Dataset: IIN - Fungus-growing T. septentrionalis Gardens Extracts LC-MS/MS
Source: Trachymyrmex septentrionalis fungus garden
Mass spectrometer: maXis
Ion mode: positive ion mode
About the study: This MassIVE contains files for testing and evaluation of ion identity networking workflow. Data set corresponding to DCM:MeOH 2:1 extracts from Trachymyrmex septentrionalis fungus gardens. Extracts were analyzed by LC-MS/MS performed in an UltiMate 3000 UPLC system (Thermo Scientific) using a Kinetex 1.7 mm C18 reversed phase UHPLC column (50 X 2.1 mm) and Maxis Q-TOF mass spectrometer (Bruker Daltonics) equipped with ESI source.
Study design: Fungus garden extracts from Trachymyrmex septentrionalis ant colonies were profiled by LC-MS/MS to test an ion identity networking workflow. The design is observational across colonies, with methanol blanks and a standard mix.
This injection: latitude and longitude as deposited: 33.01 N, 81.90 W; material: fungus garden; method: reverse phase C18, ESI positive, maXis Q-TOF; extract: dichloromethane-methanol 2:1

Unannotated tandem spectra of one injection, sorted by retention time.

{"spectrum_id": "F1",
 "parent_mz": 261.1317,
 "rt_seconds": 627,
 "mz_array": [261.130, 259.165, 219.008, 207.098, 206.167, 202.867, 187.154, 184.097, 126.970, 120.989],
 "intensity_array": [999, 116, 90, 101, 95, 181, 161, 120, 163, 170]}

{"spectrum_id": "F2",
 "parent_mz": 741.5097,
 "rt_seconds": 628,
 "mz_array": [739.436, 739.213, 739.146, 698.466, 479.238, 327.079, 267.098, 198.980, 195.008, 169.001, 167.989, 163.031, 146.912, 142.095],
 "intensity_array": [817, 652, 716, 694, 604, 716, 545, 555, 699, 630, 999, 572, 523, 668]}

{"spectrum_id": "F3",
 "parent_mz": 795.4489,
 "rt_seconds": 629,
 "mz_array": [795.446, 793.588, 793.538, 793.483, 791.461, 727.364, 577.521, 515.191, 195.002, 185.135, 165.170, 161.139, 138.113, 129.987],
 "intensity_array": [999, 90, 84, 88, 80, 75, 100, 76, 273, 96, 72, 69, 77, 77]}

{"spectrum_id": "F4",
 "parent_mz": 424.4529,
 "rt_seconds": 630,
 "mz_array": [424.448, 422.125, 369.387, 368.384, 343.927, 312.319, 248.150, 199.000, 188.975, 148.972, 142.101, 132.995, 130.163, 100.072],
 "intensity_array": [999, 80, 58, 198, 58, 58, 64, 58, 90, 71, 56, 82, 97, 79]}

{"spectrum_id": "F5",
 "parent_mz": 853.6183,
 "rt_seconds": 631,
 "mz_array": [853.627, 851.599, 850.631, 850.022, 803.597, 632.475, 598.324, 456.424, 403.288, 368.083, 344.194, 313.283, 300.253, 138.094],
 "intensity_array": [999, 177, 133, 112, 130, 134, 120, 115, 150, 155, 115, 108, 150, 142]}

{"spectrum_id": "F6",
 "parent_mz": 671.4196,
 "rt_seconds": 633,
 "mz_array": [671.418, 669.159, 668.611, 668.473, 668.130, 581.207, 551.577, 509.556, 299.258, 289.115, 265.203, 254.979, 235.146, 164.007],
 "intensity_array": [999, 161, 178, 224, 140, 147, 156, 121, 135, 186, 181, 121, 118, 400]}

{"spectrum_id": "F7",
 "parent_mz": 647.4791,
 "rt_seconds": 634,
 "mz_array": [604.470, 579.462, 578.487, 577.484, 317.190, 251.116, 225.092, 212.084, 209.096, 187.077, 175.150, 149.138, 147.116, 121.103],
 "intensity_array": [135, 139, 526, 999, 162, 143, 188, 104, 186, 266, 260, 208, 148, 294]}

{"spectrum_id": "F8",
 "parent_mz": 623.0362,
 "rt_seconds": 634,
 "mz_array": [558.021, 541.022, 540.013, 478.023, 477.989, 476.012, 475.957, 456.000, 415.961, 413.982, 393.960, 353.951, 352.953, 269.988],
 "intensity_array": [352, 147, 999, 264, 531, 188, 175, 180, 266, 204, 225, 221, 156, 140]}

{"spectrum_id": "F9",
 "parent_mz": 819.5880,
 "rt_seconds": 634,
 "mz_array": [817.726, 817.612, 817.017, 816.245, 803.252, 707.464, 635.023, 499.223, 467.449, 345.080, 195.001, 191.034, 151.944, 125.081],
 "intensity_array": [685, 999, 661, 798, 612, 725, 725, 620, 757, 677, 677, 677, 628, 709]}

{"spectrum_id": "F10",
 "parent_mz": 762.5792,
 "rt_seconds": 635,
 "mz_array": [762.570, 760.584, 759.618, 607.490, 606.405, 494.404, 494.341, 494.289, 449.344, 380.204, 184.070, 173.147, 123.122, 119.081],
 "intensity_array": [999, 194, 175, 205, 136, 153, 252, 150, 164, 144, 138, 164, 174, 191]}

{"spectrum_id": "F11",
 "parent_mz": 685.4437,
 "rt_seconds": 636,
 "mz_array": [683.540, 615.569, 615.482, 585.480, 563.408, 522.143, 467.298, 299.281, 277.160, 271.236, 265.204, 215.133, 164.002, 121.060],
 "intensity_array": [845, 818, 836, 962, 772, 908, 808, 872, 736, 754, 736, 781, 999, 863]}

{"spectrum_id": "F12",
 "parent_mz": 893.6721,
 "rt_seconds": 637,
 "mz_array": [893.664, 854.647, 853.638, 842.745, 832.598, 805.736, 705.497, 629.250, 569.184, 429.287, 355.176, 314.122, 198.973, 137.101],
 "intensity_array": [999, 87, 82, 60, 59, 63, 91, 65, 60, 56, 81, 66, 87, 60]}

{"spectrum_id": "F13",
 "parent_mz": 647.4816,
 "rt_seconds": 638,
 "mz_array": [647.484, 579.478, 578.484, 577.479, 239.107, 227.110, 221.102, 203.180, 199.074, 187.078, 149.134, 137.131, 109.098, 103.058],
 "intensity_array": [60, 92, 381, 999, 71, 76, 54, 55, 66, 105, 147, 60, 82, 52]}

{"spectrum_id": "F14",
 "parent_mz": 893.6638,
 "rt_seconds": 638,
 "mz_array": [893.662, 891.635, 853.631, 845.715, 735.544, 721.665, 719.491, 705.473, 699.429, 673.429, 535.307, 527.346, 215.113, 124.089],
 "intensity_array": [999, 101, 175, 76, 66, 77, 63, 74, 60, 59, 80, 73, 64, 69]}

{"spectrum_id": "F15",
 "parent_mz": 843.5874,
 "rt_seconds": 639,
 "mz_array": [843.596, 841.629, 840.638, 824.751, 787.514, 705.462, 491.323, 307.251, 286.983, 283.278, 275.130, 191.104, 124.092, 116.116],
 "intensity_array": [999, 82, 81, 72, 76, 89, 99, 137, 123, 80, 76, 86, 95, 76]}

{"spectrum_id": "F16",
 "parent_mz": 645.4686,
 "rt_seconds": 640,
 "mz_array": [637.176, 579.492, 578.484, 577.484, 545.459, 532.228, 251.113, 225.081, 189.167, 187.083, 183.093, 165.158, 149.134, 147.125],
 "intensity_array": [49, 130, 244, 999, 55, 48, 52, 79, 56, 72, 52, 61, 47, 70]}

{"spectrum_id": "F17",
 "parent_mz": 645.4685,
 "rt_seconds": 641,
 "mz_array": [578.484, 577.479, 317.182, 308.176, 307.032, 305.119, 256.099, 251.109, 235.108, 225.092, 199.054, 187.113, 187.078, 110.109],
 "intensity_array": [297, 999, 127, 61, 70, 66, 62, 60, 110, 340, 63, 70, 60, 93]}

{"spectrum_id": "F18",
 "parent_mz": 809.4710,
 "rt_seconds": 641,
 "mz_array": [809.468, 807.680, 807.621, 806.616, 806.562, 453.304, 412.349, 243.217, 221.050, 217.186, 203.187, 149.132, 136.124, 117.957],
 "intensity_array": [999, 53, 66, 76, 49, 65, 55, 47, 48, 50, 56, 59, 63, 62]}

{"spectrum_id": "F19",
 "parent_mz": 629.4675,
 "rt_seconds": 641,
 "mz_array": [629.463, 627.395, 561.310, 490.316, 489.300, 389.216, 349.160, 287.006, 217.994, 193.026, 177.112, 167.992, 142.161, 109.102],
 "intensity_array": [999, 202, 151, 168, 155, 158, 177, 136, 143, 185, 189, 153, 166, 177]}

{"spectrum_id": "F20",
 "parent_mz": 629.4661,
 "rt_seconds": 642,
 "mz_array": [572.355, 489.312, 461.413, 433.262, 390.205, 389.166, 356.073, 349.151, 341.026, 301.160, 293.066, 234.060, 180.178, 167.994],
 "intensity_array": [235, 999, 250, 318, 235, 223, 235, 743, 229, 226, 226, 342, 263, 235]}

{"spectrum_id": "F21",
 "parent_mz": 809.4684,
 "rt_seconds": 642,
 "mz_array": [809.471, 807.619, 806.620, 805.622, 724.295, 577.470, 367.342, 288.282, 217.118, 214.056, 138.032, 135.117, 123.113, 95.083],
 "intensity_array": [999, 82, 55, 60, 41, 42, 45, 66, 42, 42, 51, 48, 46, 40]}

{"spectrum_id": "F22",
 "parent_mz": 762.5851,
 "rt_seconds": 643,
 "mz_array": [759.203, 651.481, 650.474, 650.438, 606.474, 604.457, 538.335, 494.373, 448.355, 426.225, 362.191, 346.264, 306.124, 240.159],
 "intensity_array": [323, 362, 504, 336, 999, 566, 618, 931, 388, 353, 333, 391, 404, 346]}

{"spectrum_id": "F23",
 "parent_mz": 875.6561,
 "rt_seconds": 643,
 "mz_array": [875.647, 873.685, 873.572, 873.154, 809.465, 806.546, 771.659, 735.367, 492.988, 421.333, 301.231, 178.068, 120.956, 107.085],
 "intensity_array": [999, 15, 11, 18, 11, 10, 10, 9, 12, 9, 9, 11, 13, 11]}

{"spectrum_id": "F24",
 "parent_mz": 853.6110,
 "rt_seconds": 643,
 "mz_array": [853.615, 851.658, 851.582, 851.534, 851.408, 850.766, 850.642, 849.643, 642.514, 473.382, 343.035, 263.246, 248.116, 149.147],
 "intensity_array": [999, 379, 130, 150, 181, 131, 527, 201, 143, 155, 141, 145, 131, 133]}

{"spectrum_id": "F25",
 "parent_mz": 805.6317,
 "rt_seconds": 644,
 "mz_array": [803.865, 803.563, 803.188, 802.888, 802.850, 802.570, 749.668, 683.406, 577.522, 359.195, 291.217, 279.160, 273.198, 117.069],
 "intensity_array": [446, 451, 999, 548, 395, 436, 380, 958, 436, 411, 406, 385, 487, 370]}

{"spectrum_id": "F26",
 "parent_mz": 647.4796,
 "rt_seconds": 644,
 "mz_array": [579.487, 578.480, 577.480, 317.184, 279.099, 257.114, 251.117, 227.111, 225.096, 223.106, 211.072, 187.065, 185.093, 108.062],
 "intensity_array": [119, 490, 999, 211, 130, 134, 187, 122, 161, 128, 121, 152, 112, 108]}

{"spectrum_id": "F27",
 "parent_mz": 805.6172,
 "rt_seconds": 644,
 "mz_array": [805.615, 803.928, 803.597, 803.543, 803.267, 803.198, 802.815, 788.436, 773.578, 731.292, 684.405, 489.392, 201.156, 189.167],
 "intensity_array": [999, 61, 55, 70, 73, 128, 54, 52, 54, 54, 57, 47, 55, 55]}

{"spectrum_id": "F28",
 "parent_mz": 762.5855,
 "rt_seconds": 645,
 "mz_array": [762.591, 760.558, 651.460, 650.482, 607.452, 605.436, 538.387, 538.357, 494.322, 492.325, 418.260, 362.192, 336.208, 306.145],
 "intensity_array": [999, 88, 140, 278, 113, 90, 93, 133, 94, 124, 94, 180, 99, 92]}

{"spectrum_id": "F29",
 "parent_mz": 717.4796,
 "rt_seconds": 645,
 "mz_array": [648.542, 647.562, 578.446, 563.360, 523.479, 489.272, 419.241, 401.227, 205.088, 196.014, 195.075, 195.007, 194.953, 114.088],
 "intensity_array": [227, 293, 147, 151, 204, 174, 151, 145, 169, 176, 160, 999, 156, 174]}

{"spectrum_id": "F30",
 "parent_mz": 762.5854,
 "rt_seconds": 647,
 "mz_array": [762.591, 651.465, 650.470, 606.468, 548.404, 539.339, 538.334, 494.337, 492.325, 318.199, 306.142, 260.131, 252.083, 199.043],
 "intensity_array": [999, 89, 309, 93, 57, 106, 145, 76, 73, 73, 80, 79, 58, 67]}

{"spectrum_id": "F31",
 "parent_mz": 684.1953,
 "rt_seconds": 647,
 "mz_array": [505.325, 429.078, 401.001, 360.023, 359.026, 355.074, 343.029, 341.020, 299.062, 285.010, 241.094, 239.094, 225.041, 221.086],
 "intensity_array": [234, 212, 267, 471, 999, 224, 199, 300, 450, 253, 236, 376, 220, 286]}

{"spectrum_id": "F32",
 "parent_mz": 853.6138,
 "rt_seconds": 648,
 "mz_array": [851.781, 851.613, 851.549, 850.679, 833.587, 603.485, 445.353, 373.114, 354.178, 284.239, 267.083, 226.958, 196.131, 143.951],
 "intensity_array": [599, 634, 999, 882, 496, 413, 758, 607, 413, 476, 586, 544, 496, 469]}

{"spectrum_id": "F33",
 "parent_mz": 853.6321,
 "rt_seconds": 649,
 "mz_array": [851.619, 851.564, 851.509, 850.579, 849.664, 831.556, 560.426, 301.005, 298.091, 183.113, 175.121, 169.050, 154.125, 109.084],
 "intensity_array": [367, 472, 999, 495, 779, 357, 353, 335, 330, 490, 394, 362, 449, 298]}

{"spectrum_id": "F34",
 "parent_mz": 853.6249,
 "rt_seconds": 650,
 "mz_array": [851.809, 851.700, 851.632, 851.523, 850.673, 849.621, 805.572, 486.825, 477.352, 350.245, 231.074, 216.951, 199.217, 115.959],
 "intensity_array": [914, 765, 638, 978, 978, 744, 680, 999, 648, 935, 638, 723, 808, 765]}

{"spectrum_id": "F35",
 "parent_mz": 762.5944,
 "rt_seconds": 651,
 "mz_array": [762.598, 761.060, 758.512, 705.518, 650.499, 650.451, 650.414, 604.425, 539.349, 538.344, 372.268, 370.128, 177.135, 128.027],
 "intensity_array": [999, 161, 244, 151, 155, 134, 159, 126, 125, 188, 123, 134, 117, 121]}

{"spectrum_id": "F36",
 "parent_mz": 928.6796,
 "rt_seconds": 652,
 "mz_array": [928.692, 926.682, 888.932, 868.647, 798.491, 788.018, 764.198, 695.374, 620.599, 380.170, 362.931, 302.872, 299.128, 176.103],
 "intensity_array": [999, 178, 119, 103, 105, 122, 116, 103, 115, 210, 115, 129, 115, 103]}

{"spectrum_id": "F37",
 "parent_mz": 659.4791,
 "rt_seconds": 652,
 "mz_array": [657.466, 656.448, 592.491, 591.479, 266.264, 264.105, 215.168, 193.103, 185.135, 185.062, 168.997, 159.112, 145.095, 109.105],
 "intensity_array": [112, 175, 583, 999, 110, 151, 171, 112, 163, 110, 117, 148, 107, 108]}

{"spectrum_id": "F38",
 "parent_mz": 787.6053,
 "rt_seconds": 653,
 "mz_array": [787.607, 786.029, 785.951, 785.631, 700.947, 683.441, 634.394, 506.322, 453.221, 336.153, 209.135, 205.190, 171.065, 125.060],
 "intensity_array": [999, 17, 14, 13, 15, 12, 14, 14, 12, 13, 13, 15, 14, 14]}

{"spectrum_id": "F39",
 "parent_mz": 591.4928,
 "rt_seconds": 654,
 "mz_array": [589.491, 589.404, 589.347, 588.554, 588.513, 552.460, 431.383, 426.226, 353.313, 327.344, 310.327, 310.313, 294.280, 136.118],
 "intensity_array": [603, 579, 626, 468, 817, 531, 531, 666, 714, 539, 999, 840, 690, 690]}

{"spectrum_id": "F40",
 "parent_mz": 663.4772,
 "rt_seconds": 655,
 "mz_array": [593.499, 592.483, 499.320, 483.266, 309.152, 301.059, 267.142, 241.082, 225.075, 219.171, 199.074, 189.165, 187.065, 105.071],
 "intensity_array": [544, 999, 303, 621, 764, 301, 362, 835, 343, 374, 523, 371, 340, 369]}

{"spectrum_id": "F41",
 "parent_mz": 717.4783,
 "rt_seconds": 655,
 "mz_array": [717.475, 715.515, 714.347, 524.505, 524.458, 443.264, 419.221, 415.213, 271.151, 214.024, 195.000, 191.143, 189.021, 185.981],
 "intensity_array": [999, 110, 161, 123, 151, 136, 127, 182, 163, 144, 770, 108, 119, 146]}

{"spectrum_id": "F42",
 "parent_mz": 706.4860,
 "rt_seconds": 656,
 "mz_array": [704.478, 665.564, 663.509, 561.472, 510.442, 510.123, 509.449, 479.342, 337.160, 294.197, 194.999, 176.994, 175.148, 174.143],
 "intensity_array": [733, 733, 790, 693, 854, 677, 701, 645, 645, 999, 951, 709, 685, 846]}

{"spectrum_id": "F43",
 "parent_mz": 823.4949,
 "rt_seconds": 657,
 "mz_array": [823.492, 821.924, 821.685, 821.561, 820.657, 820.557, 820.473, 765.472, 672.484, 633.019, 414.300, 309.282, 185.135, 117.946],
 "intensity_array": [999, 122, 129, 108, 77, 89, 71, 63, 65, 66, 95, 68, 83, 64]}

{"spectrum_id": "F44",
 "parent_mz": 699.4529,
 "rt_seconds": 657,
 "mz_array": [697.413, 697.327, 657.409, 557.442, 536.464, 535.461, 509.479, 402.229, 313.197, 297.139, 255.139, 244.863, 192.004, 132.973],
 "intensity_array": [849, 694, 388, 999, 507, 450, 429, 703, 709, 574, 455, 549, 616, 455]}

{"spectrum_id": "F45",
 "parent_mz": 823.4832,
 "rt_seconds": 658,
 "mz_array": [823.480, 821.601, 820.750, 802.231, 765.579, 757.554, 756.329, 681.619, 399.259, 383.087, 309.151, 284.097, 205.114, 176.992],
 "intensity_array": [999, 61, 41, 62, 45, 44, 47, 39, 57, 39, 45, 46, 52, 43]}

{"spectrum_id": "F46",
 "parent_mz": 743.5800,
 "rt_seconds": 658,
 "mz_array": [743.574, 741.569, 741.505, 700.472, 699.443, 634.441, 633.442, 592.515, 549.510, 522.178, 450.994, 195.003, 176.988, 101.072],
 "intensity_array": [999, 58, 48, 68, 158, 47, 216, 40, 48, 47, 41, 63, 43, 46]}

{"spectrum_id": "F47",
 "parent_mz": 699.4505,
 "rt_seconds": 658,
 "mz_array": [699.458, 696.518, 683.573, 655.974, 597.325, 536.468, 299.255, 279.111, 237.167, 164.012, 133.068, 120.974, 120.958, 117.962],
 "intensity_array": [999, 76, 70, 71, 69, 83, 72, 90, 75, 216, 67, 77, 141, 91]}

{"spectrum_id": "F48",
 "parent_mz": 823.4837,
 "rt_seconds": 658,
 "mz_array": [823.482, 792.558, 788.697, 758.513, 653.440, 564.430, 371.237, 333.139, 295.209, 265.289, 222.162, 203.152, 161.108, 154.051],
 "intensity_array": [999, 69, 65, 83, 111, 65, 73, 62, 67, 78, 70, 77, 59, 64]}

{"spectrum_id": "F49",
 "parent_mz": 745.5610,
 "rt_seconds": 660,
 "mz_array": [745.557, 743.582, 743.496, 717.482, 707.527, 635.443, 634.433, 633.435, 522.322, 521.318, 271.117, 195.032, 195.006, 137.110],
 "intensity_array": [999, 514, 66, 115, 27, 58, 30, 293, 47, 50, 25, 26, 46, 29]}

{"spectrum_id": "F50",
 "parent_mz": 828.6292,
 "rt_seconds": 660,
 "mz_array": [828.623, 826.487, 825.653, 825.458, 824.464, 393.280, 392.280, 391.279, 310.261, 257.130, 207.138, 194.130, 147.067, 135.119],
 "intensity_array": [793, 206, 105, 115, 165, 121, 230, 999, 136, 166, 224, 106, 103, 110]}

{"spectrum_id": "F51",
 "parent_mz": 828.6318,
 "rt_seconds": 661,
 "mz_array": [828.629, 825.472, 824.494, 719.502, 716.511, 575.426, 423.269, 391.283, 378.276, 223.159, 194.127, 179.100, 162.127, 135.113],
 "intensity_array": [999, 175, 183, 149, 218, 180, 128, 620, 149, 123, 183, 130, 134, 124]}

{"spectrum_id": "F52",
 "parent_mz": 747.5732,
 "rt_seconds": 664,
 "mz_array": [747.581, 745.576, 745.492, 744.560, 642.466, 636.458, 635.449, 634.462, 633.450, 307.115, 278.109, 232.090, 195.007, 174.009],
 "intensity_array": [999, 356, 120, 231, 61, 65, 342, 96, 101, 55, 57, 60, 196, 58]}

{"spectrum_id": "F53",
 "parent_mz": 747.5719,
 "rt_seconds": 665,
 "mz_array": [747.569, 745.549, 744.571, 744.525, 743.580, 636.457, 635.452, 633.413, 591.487, 523.343, 447.260, 359.216, 254.047, 123.119],
 "intensity_array": [999, 167, 28, 29, 37, 38, 233, 26, 27, 44, 25, 35, 30, 29]}

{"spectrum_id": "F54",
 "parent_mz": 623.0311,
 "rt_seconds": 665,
 "mz_array": [623.033, 558.020, 540.006, 478.990, 477.991, 475.986, 457.982, 455.987, 416.954, 415.967, 373.969, 353.962, 351.959, 311.948],
 "intensity_array": [622, 386, 999, 86, 310, 165, 82, 179, 84, 151, 121, 135, 127, 97]}

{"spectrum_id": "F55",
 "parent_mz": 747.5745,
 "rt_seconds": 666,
 "mz_array": [747.569, 745.558, 744.570, 744.491, 743.575, 743.532, 636.463, 636.419, 635.445, 634.437, 633.440, 524.329, 523.324, 195.001],
 "intensity_array": [999, 76, 83, 29, 22, 21, 56, 36, 184, 25, 68, 22, 62, 36]}

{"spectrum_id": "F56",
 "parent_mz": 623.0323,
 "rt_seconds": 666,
 "mz_array": [558.018, 541.001, 540.008, 477.988, 475.995, 455.988, 415.977, 413.982, 393.974, 373.954, 333.942, 291.939, 290.936, 204.970],
 "intensity_array": [389, 200, 999, 304, 135, 329, 135, 219, 233, 130, 139, 181, 159, 141]}

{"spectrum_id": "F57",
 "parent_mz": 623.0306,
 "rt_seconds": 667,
 "mz_array": [623.033, 620.377, 583.496, 558.027, 541.040, 540.996, 540.008, 478.984, 477.989, 476.009, 457.971, 413.985, 331.949, 125.993],
 "intensity_array": [999, 142, 145, 541, 150, 221, 836, 141, 746, 238, 151, 262, 147, 252]}

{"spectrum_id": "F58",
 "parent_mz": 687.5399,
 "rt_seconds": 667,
 "mz_array": [687.541, 644.457, 505.343, 503.340, 428.284, 279.089, 201.026, 195.006, 182.020, 164.008, 159.115, 120.967, 109.104, 95.089],
 "intensity_array": [999, 228, 234, 143, 146, 231, 182, 177, 151, 373, 146, 168, 207, 299]}

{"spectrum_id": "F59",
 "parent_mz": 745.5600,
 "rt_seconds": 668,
 "mz_array": [745.569, 743.738, 743.600, 742.579, 636.445, 635.449, 634.431, 633.443, 633.389, 521.314, 419.218, 195.007, 143.054, 109.106],
 "intensity_array": [999, 58, 175, 51, 63, 159, 107, 205, 70, 168, 53, 245, 50, 51]}

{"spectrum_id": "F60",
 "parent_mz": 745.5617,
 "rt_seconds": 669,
 "mz_array": [745.560, 743.586, 743.521, 726.840, 691.440, 635.509, 635.432, 634.428, 633.427, 523.319, 521.308, 409.176, 208.963, 142.954],
 "intensity_array": [999, 167, 74, 78, 67, 146, 82, 141, 515, 64, 124, 154, 72, 86]}
